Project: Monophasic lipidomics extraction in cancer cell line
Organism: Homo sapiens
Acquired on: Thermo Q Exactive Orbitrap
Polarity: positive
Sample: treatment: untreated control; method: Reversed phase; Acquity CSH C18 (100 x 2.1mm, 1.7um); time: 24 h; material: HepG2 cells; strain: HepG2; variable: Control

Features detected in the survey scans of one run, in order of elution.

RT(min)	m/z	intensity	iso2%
9.16	537.5361	3.2e5	-
9.16	916.5406	3.1e5	-
9.16	954.5567	2.9e5	-
9.16	850.5729	2.7e5	-
9.16	728.5246	2.6e5	-
9.16	925.6797	2.4e5	-
9.18	794.6066	3.4e6	-
9.18	627.6405	2.8e6	9
9.18	584.5737	1.3e6	-
9.18	894.5599	1.2e6	-
9.18	562.5173	1.1e6	-
9.18	1080.0651	8.3e5	-
9.18	774.5059	6.7e5	-
9.18	522.5242	6.7e5	-
9.18	570.5094	5.7e5	-
9.18	653.5939	5.2e5	-
9.18	860.6144	4.6e5	-
9.18	887.6594	3.7e5	-
9.18	818.6393	3.4e5	-
9.18	774.0341	3.1e5	-
9.18	568.5675	2.9e5	-
9.18	775.1591	2.7e5	-
9.18	854.5926	2.4e5	-
9.20	988.7304	5.4e6	20
9.20	776.5605	4.4e6	-
9.20	811.6678	1.5e6	-
9.20	1010.7111	1.2e6	24
9.20	774.5437	1.2e6	-
9.20	970.7207	8.8e5	32
9.20	1090.6703	7.5e5	-
9.20	778.6168	6.9e5	-
9.20	1112.6490	6.3e5	-
9.20	1050.6788	4.3e5	-
9.20	826.6764	4.1e5	-
9.20	646.6139	4.0e5	-
9.20	798.5410	3.1e5	-
9.20	526.4320	2.5e5	-
9.22	771.6386	5.6e6	14
9.22	820.6215	2.1e6	-
9.22	822.5968	2.0e6	-
9.22	1060.2930	5.7e5	-
9.22	1058.2935	5.1e5	-
9.22	664.6237	4.2e5	-
9.22	490.4992	3.9e5	-
9.22	511.4723	2.8e5	-
9.24	1042.6719	2.5e6	28
9.24	962.7147	1.6e6	-
9.24	726.5446	1.6e6	11
9.24	850.6317	1.5e6	17
9.24	806.5697	1.1e6	-
9.24	782.6054	6.1e5	29
9.24	920.5778	4.9e5	-
9.24	984.6968	4.2e5	-
9.24	832.5868	3.9e5	-
9.24	944.7024	3.8e5	-
9.24	788.5187	3.4e5	-
9.24	281.1654	3.1e5	-
9.25	857.6746	3.9e5	23
9.25	1086.6329	3.7e5	-
9.25	838.5623	3.6e5	-
9.25	1126.7315	3.5e5	-
9.25	768.5884	3.4e5	-
9.25	730.5760	2.6e5	-
9.25	861.6156	2.5e5	-
9.27	778.5359	4.3e6	12
9.27	747.6399	3.6e6	14
9.27	806.6260	8.5e5	-
9.27	898.4956	8.2e5	-
9.27	596.5264	7.4e5	-
9.27	922.6390	6.1e5	-
9.27	843.6586	3.9e5	-
9.27	615.5357	3.9e5	-
9.27	882.5613	3.6e5	-
9.27	794.5134	3.0e5	-
9.29	584.5614	3.9e5	-
9.30	752.5623	2.1e6	-
9.30	592.5675	4.5e5	-
9.30	784.6635	2.9e5	-
9.31	550.6296	5.5e6	9
9.31	730.6216	2.4e6	11
9.31	804.5479	6.7e5	-
9.31	752.6021	5.1e5	-
9.31	596.5741	3.0e5	-
9.31	641.5156	2.6e5	-
9.33	552.5363	4.9e6	8
9.33	534.5256	2.5e6	8
9.33	639.6411	1.9e6	11
9.33	960.6996	1.6e6	-
9.33	982.6818	9.3e5	-
9.33	938.2875	9.1e5	63
9.33	653.6571	5.9e5	-
9.33	479.3931	4.5e5	-
9.33	842.5632	3.6e5	-
9.33	574.5182	2.7e5	-
9.34	820.5859	4.3e6	-
9.34	772.6221	4.1e6	-
9.34	934.6838	3.3e6	18
9.34	796.6224	3.0e6	-
9.34	956.6655	2.3e6	17
9.34	886.4952	1.2e6	-
